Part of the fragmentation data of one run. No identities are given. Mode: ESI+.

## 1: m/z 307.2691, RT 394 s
135.112  369; 165.130  395; 170.160  470; 207.135  395; 212.067  369; 225.063  395; 305.123  403; 305.159  580; 305.202  999; 305.258  403

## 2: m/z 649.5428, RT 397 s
158.962  732; 226.948  717; 262.118  858; 266.180  774; 341.207  971; 353.198  999; 357.119  676; 384.205  703; 539.151  717; 645.933  690

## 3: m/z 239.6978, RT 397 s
119.051  404; 159.153  468; 162.970  785; 165.110  539; 196.101  460; 201.102  404; 204.115  999; 217.122  412; 225.144  531; 227.128  468

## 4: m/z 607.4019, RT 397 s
123.046  83; 133.100  77; 257.090  72; 381.304  146; 387.195  74; 541.328  140; 542.339  86; 545.709  80; 605.261  75; 605.420  999

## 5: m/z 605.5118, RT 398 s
227.068  488; 236.869  397; 279.196  404; 294.100  404; 323.201  404; 331.230  488; 359.307  389; 381.296  999; 469.536  397; 566.260  481

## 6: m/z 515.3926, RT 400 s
164.030  999; 235.121  934; 263.207  870; 274.906  870; 296.178  967; 300.130  967; 391.008  918; 464.736  951; 504.948  999; 513.297  854

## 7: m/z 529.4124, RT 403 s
133.088  781; 187.092  637; 315.215  724; 331.221  637; 365.185  652; 376.891  637; 424.997  753; 440.759  854; 509.794  681; 511.283  999

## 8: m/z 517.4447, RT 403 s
125.130  176; 155.107  154; 181.071  189; 236.162  170; 270.087  154; 335.177  214; 368.104  160; 418.235  182; 499.254  176; 515.313  999

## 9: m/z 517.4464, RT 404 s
107.945  162; 128.959  169; 230.074  162; 267.259  183; 330.841  172; 359.065  179; 403.236  176; 449.167  187; 495.247  197; 515.315  999

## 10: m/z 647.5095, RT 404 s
137.132  910; 145.974  803; 177.087  821; 209.118  803; 251.079  892; 309.115  928; 327.033  999; 390.185  946; 576.841  928; 647.502  874

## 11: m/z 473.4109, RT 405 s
104.994  797; 153.054  718; 255.078  906; 265.113  999; 299.255  671; 347.144  703; 385.177  734; 426.172  781; 436.783  858; 465.273  812

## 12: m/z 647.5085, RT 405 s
161.117  830; 223.103  739; 288.922  688; 307.233  688; 344.137  727; 364.699  857; 467.220  727; 467.345  804; 473.789  714; 645.390  999

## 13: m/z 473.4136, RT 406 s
181.093  911; 193.197  841; 215.127  806; 220.971  806; 225.766  947; 295.850  999; 407.090  947; 436.725  894; 448.194  947; 454.345  824

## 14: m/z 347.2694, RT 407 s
182.103  422; 235.209  422; 253.250  430; 260.192  471; 270.316  999; 309.217  455; 319.221  422; 327.298  666; 345.211  747; 345.245  512

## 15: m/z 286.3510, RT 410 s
102.088  459; 156.956  449; 210.193  449; 211.247  561; 220.939  551; 245.074  469; 253.108  469; 275.124  459; 284.296  999; 284.331  694

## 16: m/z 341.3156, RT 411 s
106.085  999; 158.970  558; 170.110  593; 180.985  639; 238.028  604; 283.013  581; 303.237  697; 305.246  581; 321.253  604; 333.227  732

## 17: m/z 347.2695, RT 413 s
209.117  103; 221.114  999; 259.163  96; 260.173  454; 261.174  89; 270.313  208; 271.316  121; 292.157  98; 301.175  387; 345.155  91

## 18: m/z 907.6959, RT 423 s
234.166  749; 279.055  999; 308.174  733; 315.148  832; 330.207  733; 379.239  749; 430.912  749; 553.260  749; 586.438  849; 759.857  866

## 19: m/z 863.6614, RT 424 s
287.010  724; 288.918  612; 313.272  737; 410.263  637; 565.833  712; 725.438  712; 735.370  999; 736.743  737; 752.928  700; 836.108  625

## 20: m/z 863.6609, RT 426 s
117.106  782; 144.068  799; 243.944  849; 301.103  815; 313.277  799; 411.251  899; 540.305  815; 617.137  865; 735.373  999; 775.948  799

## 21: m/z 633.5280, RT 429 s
177.084  132; 295.213  147; 426.240  137; 430.751  129; 484.770  134; 570.101  152; 630.327  177; 630.972  167; 631.416  999; 631.907  159

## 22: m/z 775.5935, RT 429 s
144.075  999; 195.138  779; 283.272  863; 286.087  948; 301.289  813; 466.117  796; 515.361  846; 687.474  796; 693.430  999; 720.152  846

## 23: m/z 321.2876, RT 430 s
109.024  140; 162.073  110; 193.083  999; 205.915  117; 221.114  175; 222.128  124; 264.083  119; 277.100  119; 299.891  133; 319.222  974

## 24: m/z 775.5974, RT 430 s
113.099  999; 173.040  738; 175.119  814; 213.864  800; 240.132  753; 247.108  846; 333.233  784; 345.107  768; 567.523  784; 755.375  861

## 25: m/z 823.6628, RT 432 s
150.106  620; 282.035  597; 390.175  620; 523.006  597; 615.516  609; 662.497  701; 755.352  632; 819.481  678; 820.484  861; 821.495  999

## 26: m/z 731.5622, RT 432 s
195.101  632; 220.935  434; 249.058  481; 269.132  462; 271.071  462; 372.122  471; 397.279  452; 446.088  528; 491.263  471; 507.362  999

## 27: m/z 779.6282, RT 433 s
173.063  680; 245.191  692; 249.259  812; 347.236  799; 408.680  692; 438.783  706; 525.193  680; 705.424  759; 776.497  999; 777.467  732

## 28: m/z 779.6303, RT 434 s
133.088  507; 163.083  484; 226.947  592; 277.213  484; 321.238  684; 619.432  576; 713.491  546; 775.466  661; 776.559  500; 777.522  999

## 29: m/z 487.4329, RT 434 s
137.131  766; 141.091  783; 218.925  783; 284.953  816; 349.416  999; 379.231  783; 442.183  816; 454.911  783; 473.319  799; 485.328  816

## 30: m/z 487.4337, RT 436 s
176.153  289; 193.119  273; 208.134  284; 308.139  284; 350.909  294; 428.729  300; 439.316  331; 441.719  284; 442.201  410; 485.321  999

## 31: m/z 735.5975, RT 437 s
155.101  536; 226.950  772; 377.230  628; 418.225  567; 428.226  525; 455.064  608; 598.819  577; 623.734  587; 733.387  999; 733.453  803

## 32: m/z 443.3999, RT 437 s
117.069  515; 137.096  505; 235.086  566; 284.121  546; 407.217  556; 413.784  505; 425.373  999; 432.743  484; 441.315  773; 441.765  793

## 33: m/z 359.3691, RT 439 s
97.104  119; 123.117  115; 128.022  135; 143.078  109; 166.008  129; 235.914  103; 249.252  137; 267.267  999; 341.302  771; 342.312  240

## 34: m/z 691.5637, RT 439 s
254.149  806; 275.021  951; 309.188  838; 341.251  822; 421.226  854; 474.298  967; 648.081  822; 677.399  822; 687.422  999; 687.495  806

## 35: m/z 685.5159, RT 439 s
226.950  522; 349.231  588; 369.268  566; 424.885  633; 429.177  999; 497.305  844; 498.309  744; 669.065  644; 675.427  599; 683.436  844

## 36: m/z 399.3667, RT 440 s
113.059  796; 183.141  796; 210.100  812; 220.944  874; 260.017  999; 298.129  999; 299.168  812; 307.175  765; 341.052  874; 355.179  750

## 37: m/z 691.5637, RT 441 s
119.085  720; 186.137  661; 193.127  691; 365.211  661; 415.146  852; 432.247  720; 497.307  749; 597.302  749; 661.372  705; 688.420  999

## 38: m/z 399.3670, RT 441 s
219.181  474; 227.073  474; 234.092  999; 354.149  556; 358.182  494; 385.707  567; 388.224  525; 391.245  546; 397.228  546; 397.343  752

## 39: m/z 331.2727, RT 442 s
151.110  576; 184.087  576; 213.160  691; 281.180  615; 286.908  602; 288.120  615; 289.138  576; 291.990  627; 328.167  755; 329.209  999

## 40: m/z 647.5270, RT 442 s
145.102  830; 230.178  999; 282.239  846; 313.292  931; 391.052  881; 393.259  864; 427.844  846; 534.092  846; 552.347  897; 562.377  846

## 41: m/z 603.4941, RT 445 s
109.060  876; 159.120  806; 185.131  824; 249.108  771; 277.137  876; 316.208  999; 365.142  824; 426.708  981; 435.165  806; 543.346  894

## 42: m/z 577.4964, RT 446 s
155.067  71; 163.109  77; 183.117  118; 312.159  81; 355.348  79; 397.346  999; 398.351  359; 415.360  152; 416.359  94; 575.415  172

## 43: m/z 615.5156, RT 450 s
128.988  999; 193.160  809; 201.115  841; 233.186  745; 370.209  761; 414.862  824; 448.095  777; 455.323  856; 571.215  904; 613.341  920

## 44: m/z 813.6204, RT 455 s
385.181  616; 389.221  658; 415.158  458; 484.190  616; 567.282  899; 568.289  483; 585.288  749; 599.316  658; 711.385  999; 712.398  558

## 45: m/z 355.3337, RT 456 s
147.117  416; 149.132  363; 150.140  439; 178.128  363; 207.165  363; 217.082  401; 265.060  401; 353.170  999; 353.211  817; 355.329  764

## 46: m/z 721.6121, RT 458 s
188.944  604; 202.931  604; 207.174  616; 211.149  555; 226.944  555; 311.144  654; 311.257  666; 313.246  580; 519.331  604; 561.445  999

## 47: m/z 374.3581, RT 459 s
144.087  714; 219.015  999; 237.026  928; 247.246  666; 272.157  607; 292.205  690; 331.231  607; 332.210  666; 349.874  618; 372.745  642

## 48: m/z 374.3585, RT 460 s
50.054  198; 98.973  237; 158.995  853; 166.087  198; 176.987  237; 219.017  999; 237.011  244; 260.014  178; 260.133  202; 335.201  202

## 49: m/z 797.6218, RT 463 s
301.097  323; 374.105  235; 512.295  266; 584.318  241; 620.447  232; 635.482  326; 693.378  476; 694.383  238; 695.393  348; 795.488  999

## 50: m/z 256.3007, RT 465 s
102.092  935; 106.075  999; 116.103  935; 134.010  744; 198.059  829; 205.910  786; 233.898  829; 245.219  956

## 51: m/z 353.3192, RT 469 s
109.064  836; 129.091  852; 189.015  868; 210.074  983; 216.101  934; 220.955  885; 262.149  836; 331.302  885; 338.318  966; 350.760  999

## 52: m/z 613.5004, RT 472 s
95.089  335; 155.146  335; 183.117  400; 203.052  999; 281.314  335; 349.171  322; 447.696  316; 460.878  329; 590.353  380; 595.397  342

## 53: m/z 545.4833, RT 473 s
180.038  754; 229.147  772; 234.998  859; 239.988  772; 260.024  999; 312.205  772; 412.386  736; 422.232  964; 512.605  719; 542.245  736

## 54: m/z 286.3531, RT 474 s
131.075  680; 144.104  433; 155.958  474; 182.020  422; 199.083  546; 218.137  515; 220.937  505; 243.233  484; 246.918  546; 284.290  999

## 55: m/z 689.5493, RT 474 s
237.151  661; 384.083  720; 411.352  661; 413.365  720; 446.173  676; 456.322  999; 458.212  676; 583.137  720; 612.780  661; 673.738  749

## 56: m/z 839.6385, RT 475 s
185.038  255; 425.176  224; 427.144  190; 607.302  235; 625.317  274; 649.316  204; 679.401  306; 719.398  192; 810.988  226; 837.494  999

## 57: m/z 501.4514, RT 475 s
52.921  961; 90.974  807; 175.156  826; 269.155  961; 332.129  807; 333.211  884; 391.674  903; 424.298  884; 435.164  999; 499.278  961

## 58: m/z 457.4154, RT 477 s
211.058  653; 221.227  432; 246.230  464; 252.221  393; 295.191  999; 319.187  480; 326.299  417; 349.281  425; 350.283  487; 423.196  425

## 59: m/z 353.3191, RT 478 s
149.092  246; 179.106  118; 208.141  410; 249.144  999; 250.148  188; 295.194  94; 315.182  114; 324.198  96; 333.239  141; 351.250  987

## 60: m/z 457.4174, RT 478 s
138.055  418; 175.100  487; 203.078  478; 295.189  965; 313.194  632; 314.213  436; 325.291  683; 331.217  991; 415.231  999; 433.238  444

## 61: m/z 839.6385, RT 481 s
315.103  604; 357.151  909; 373.111  559; 497.297  544; 515.308  470; 537.261  678; 609.288  999; 610.294  454; 836.496  596; 837.496  909

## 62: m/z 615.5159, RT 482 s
203.051  999; 249.080  157; 252.101  154; 289.120  163; 443.205  157; 471.757  148; 513.289  151; 597.816  175; 613.325  231; 613.405  283

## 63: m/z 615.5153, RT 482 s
109.103  167; 196.045  182; 201.036  167; 203.053  999; 247.086  191; 293.253  191; 325.281  179; 584.362  173; 612.405  185; 613.398  308

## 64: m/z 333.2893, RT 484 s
121.098  173; 139.006  169; 158.999  159; 194.932  180; 239.237  424; 285.135  166; 309.741  173; 313.270  261; 324.188  155; 331.226  999

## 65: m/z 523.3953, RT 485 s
210.123  417; 227.124  417; 240.277  335; 267.134  348; 269.083  386; 283.265  999; 303.160  341; 377.075  322; 395.203  341; 499.132  348

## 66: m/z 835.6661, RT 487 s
311.259  411; 357.149  450; 465.204  602; 537.225  999; 625.317  504; 626.337  397; 635.332  411; 733.416  421; 751.426  460; 833.529  935

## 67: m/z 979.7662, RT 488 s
200.097  827; 225.149  878; 226.948  844; 283.262  896; 415.190  758; 422.202  758; 506.333  758; 668.241  999; 723.535  982; 903.182  965

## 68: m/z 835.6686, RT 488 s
185.044  539; 385.185  577; 473.196  837; 569.292  824; 625.316  999; 679.389  707; 709.390  558; 751.425  558; 832.492  590; 833.521  850

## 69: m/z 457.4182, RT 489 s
217.156  208; 223.141  208; 243.164  213; 253.195  200; 276.130  208; 308.149  208; 367.331  213; 392.651  200; 455.284  225; 455.351  999

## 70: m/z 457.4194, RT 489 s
181.107  288; 208.085  330; 217.185  277; 279.124  277; 395.250  455; 401.227  282; 403.322  366; 408.176  298; 425.225  298; 455.352  999

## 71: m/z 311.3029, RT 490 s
139.108  132; 141.127  380; 142.129  150; 169.157  176; 183.137  619; 184.138  164; 251.237  415; 252.242  206; 279.229  999; 280.237  242

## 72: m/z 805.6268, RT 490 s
227.127  752; 237.208  684; 511.290  834; 515.161  725; 535.297  684; 693.375  917; 699.921  684; 788.367  999; 792.435  725; 803.484  780

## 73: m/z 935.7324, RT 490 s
257.108  621; 332.143  635; 353.194  607; 369.139  635; 469.340  648; 553.286  999; 641.940  635; 819.586  675; 868.499  675; 901.000  675

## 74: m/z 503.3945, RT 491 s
227.100  247; 283.263  564; 284.263  380; 317.171  257; 396.248  257; 410.685  257; 461.719  252; 501.301  829; 501.375  999; 501.802  963

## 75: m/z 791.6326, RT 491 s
171.144  628; 186.012  608; 226.945  577; 232.937  587; 309.268  597; 333.243  731; 629.480  618; 788.491  999; 788.973  906; 789.480  731

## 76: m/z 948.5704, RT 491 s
267.267  600; 313.193  774; 371.178  649; 481.065  624; 522.132  624; 742.071  637; 886.441  637; 930.424  999; 932.506  587; 945.570  799

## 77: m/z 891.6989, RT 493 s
345.236  632; 420.246  671; 538.206  645; 549.249  797; 592.273  999; 649.272  645; 670.651  645; 693.389  759; 794.773  658; 824.537  734

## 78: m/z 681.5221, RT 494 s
239.232  379; 325.231  384; 395.240  447; 425.177  421; 497.303  999; 519.367  589; 520.365  641; 539.288  394; 615.417  389; 663.421  583

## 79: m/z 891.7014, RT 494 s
158.966  774; 319.234  774; 402.232  872; 410.142  999; 522.596  844; 721.754  830; 821.489  844; 822.506  802; 823.520  943; 889.583  774

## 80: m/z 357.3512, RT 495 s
109.102  145; 121.101  142; 123.116  101; 135.117  181; 165.167  133; 247.241  327; 248.243  164; 265.251  999; 266.252  231; 339.288  698

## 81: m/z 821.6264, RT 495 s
243.078  358; 425.185  326; 509.274  370; 551.280  310; 607.319  709; 693.382  900; 733.412  999; 734.414  486; 803.496  430; 804.494  307

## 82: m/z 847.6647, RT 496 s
291.196  577; 416.928  508; 417.249  706; 494.236  500; 537.309  500; 576.705  456; 603.448  637; 667.727  654; 719.410  999; 845.505  491

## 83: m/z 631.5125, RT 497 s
152.011  521; 186.120  616; 203.051  730; 371.254  469; 486.874  504; 598.395  478; 628.421  999; 628.910  599; 629.331  677; 629.874  547

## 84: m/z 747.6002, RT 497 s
147.117  576; 325.214  941; 381.283  528; 478.293  547; 577.511  692; 589.492  778; 744.958  692; 745.409  999; 745.457  913; 745.943  759

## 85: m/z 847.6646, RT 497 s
133.085  595; 301.160  625; 365.323  575; 385.175  999; 449.253  605; 535.296  555; 553.290  585; 717.967  555; 720.402  605; 721.403  605

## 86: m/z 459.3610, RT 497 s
95.063  448; 249.095  476; 325.207  467; 341.059  457; 390.210  504; 410.223  495; 417.228  476; 443.349  999; 457.322  840; 457.339  504

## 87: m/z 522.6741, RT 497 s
153.036  727; 158.999  657; 163.148  685; 209.114  657; 244.136  727; 284.335  699; 398.123  999; 482.222  713; 493.302  670; 498.478  670

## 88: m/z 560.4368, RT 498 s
157.100  816; 214.067  676; 249.101  718; 309.276  999; 443.258  676; 495.780  704; 520.273  704; 527.812  690; 549.362  647; 558.825  704

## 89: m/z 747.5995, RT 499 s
160.140  612; 230.084  624; 433.301  587; 439.083  649; 495.248  587; 587.472  986; 635.401  624; 661.856  649; 744.466  637; 744.956  999

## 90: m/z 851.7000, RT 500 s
188.946  999; 198.981  684; 349.683  614; 351.114  447; 540.206  473; 563.254  447; 649.324  850; 847.522  658; 848.533  675; 849.540  832

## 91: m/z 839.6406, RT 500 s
397.149  171; 429.167  156; 581.254  999; 582.258  427; 583.260  206; 597.322  186; 693.374  158; 709.383  175; 711.394  357; 837.524  188

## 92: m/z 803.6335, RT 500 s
301.084  685; 341.272  753; 342.226  725; 351.267  794; 492.436  725; 535.279  999; 687.327  698; 772.606  725; 801.468  739; 803.643  739

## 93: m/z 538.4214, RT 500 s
163.917  285; 166.092  280; 271.153  265; 309.278  999; 320.678  270; 469.805  261; 502.308  347; 527.852  391; 536.358  261; 536.856  386

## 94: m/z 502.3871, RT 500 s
129.130  899; 251.198  816; 259.109  999; 259.164  966; 265.056  782; 266.136  866; 267.967  832; 395.226  899; 404.198  899; 499.303  866

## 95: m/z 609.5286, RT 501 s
105.070  140; 383.366  100; 393.351  365; 394.352  215; 411.361  999; 412.365  547; 429.371  269; 430.374  120; 447.387  97; 448.386  112

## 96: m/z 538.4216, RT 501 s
210.115  566; 214.066  977; 232.124  655; 309.270  733; 311.189  566; 345.672  588; 502.307  888; 527.354  677; 536.355  999; 536.613  633

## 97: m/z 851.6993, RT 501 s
131.089  331; 216.989  331; 277.286  348; 424.368  331; 693.363  403; 719.415  392; 737.424  408; 847.517  430; 848.516  999; 849.537  447

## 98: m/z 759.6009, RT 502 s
201.149  856; 217.179  936; 309.058  824; 325.242  904; 373.190  872; 450.225  824; 472.354  967; 491.325  872; 535.409  983; 623.376  999

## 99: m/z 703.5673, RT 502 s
145.102  616; 270.090  409; 632.422  590; 633.425  409; 654.395  500; 672.427  999; 672.934  532; 701.399  415; 701.452  649; 701.924  441

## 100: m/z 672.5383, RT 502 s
141.140  534; 308.142  564; 313.277  811; 345.155  544; 508.376  663; 559.163  554; 631.401  999; 643.293  534; 669.410  653; 669.951  692

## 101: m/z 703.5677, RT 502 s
391.110  491; 411.242  474; 430.922  568; 498.901  551; 632.425  560; 654.429  551; 672.434  999; 672.937  930; 673.448  741; 701.428  724

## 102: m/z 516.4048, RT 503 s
309.277  999; 320.223  419; 355.205  427; 371.232  532; 381.182  451; 479.310  749; 480.791  507; 496.397  435; 513.846  403; 514.297  443

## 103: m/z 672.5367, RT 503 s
389.106  377; 453.156  431; 457.329  553; 512.437  461; 669.427  999; 669.492  392; 669.959  538; 670.405  438; 670.451  561; 670.531  469

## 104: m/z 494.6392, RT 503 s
145.102  366; 149.064  333; 233.195  360; 265.164  406; 279.164  340; 288.965  326; 309.276  999; 369.076  313; 371.247  320; 492.289  340

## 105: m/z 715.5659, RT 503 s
121.102  676; 281.146  690; 293.113  732; 308.152  690; 317.125  746; 477.367  718; 631.432  774; 650.439  704; 671.399  999; 713.357  929

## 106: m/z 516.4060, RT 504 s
249.095  296; 309.279  999; 320.233  374; 479.344  318; 480.297  458; 480.805  475; 505.843  497; 506.341  296; 507.220  296; 512.937  301

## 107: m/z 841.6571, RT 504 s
425.180  874; 435.225  529; 567.278  541; 569.293  951; 585.285  999; 586.293  559; 597.327  821; 623.303  500; 693.393  618; 839.507  862

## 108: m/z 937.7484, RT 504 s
185.156  863; 186.164  771; 195.101  741; 226.956  711; 229.195  756; 294.948  741; 299.071  756; 325.164  726; 333.178  787; 935.568  999

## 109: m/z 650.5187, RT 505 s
95.090  351; 226.950  496; 231.051  327; 243.154  327; 372.194  375; 639.436  327; 647.425  999; 647.944  490; 648.442  938; 648.945  472

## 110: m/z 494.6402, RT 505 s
167.027  589; 168.060  473; 168.078  568; 199.110  526; 226.950  652; 242.280  473; 288.923  862; 309.270  999; 354.185  557; 370.185  557

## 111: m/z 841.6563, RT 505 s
373.107  367; 415.152  367; 425.178  540; 567.276  265; 569.284  315; 585.286  484; 597.312  271; 597.322  361; 711.384  302; 839.505  999

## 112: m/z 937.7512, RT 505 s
147.999  612; 186.155  924; 243.787  624; 270.991  637; 363.667  724; 379.920  687; 835.381  999; 929.565  624; 933.622  799; 935.617  874

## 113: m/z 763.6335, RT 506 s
229.137  999; 249.144  727; 309.239  651; 351.251  880; 479.336  619; 488.283  619; 587.462  934; 603.469  738; 631.422  814; 761.480  760

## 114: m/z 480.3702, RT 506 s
182.021  639; 209.062  693; 229.143  626; 254.272  626; 279.167  786; 309.274  999; 315.104  786; 324.180  826; 329.696  905; 412.752  666

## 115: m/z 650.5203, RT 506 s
159.119  670; 167.143  587; 195.106  597; 376.201  618; 391.208  566; 397.262  566; 477.766  659; 538.731  731; 635.427  979; 647.438  999

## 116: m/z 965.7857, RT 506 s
198.092  858; 349.273  911; 480.973  911; 502.324  824; 545.161  841; 588.253  911; 631.404  858; 749.348  929; 754.373  999; 781.403  911

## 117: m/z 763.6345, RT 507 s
223.252  380; 337.347  331; 477.418  326; 585.576  576; 587.588  999; 588.594  679; 601.577  320; 603.588  413; 631.539  342; 761.567  375

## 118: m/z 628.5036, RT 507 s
283.236  509; 288.985  778; 299.218  500; 321.317  490; 415.372  500; 424.978  596; 465.464  740; 614.176  547; 626.062  835; 626.568  999

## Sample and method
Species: Cyanobacteria
MS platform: maXis
Preparation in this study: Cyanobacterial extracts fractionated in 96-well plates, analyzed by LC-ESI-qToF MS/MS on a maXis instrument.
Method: LC-ESI-qToF MS/MS, maXis
Project: Cyanobacteria
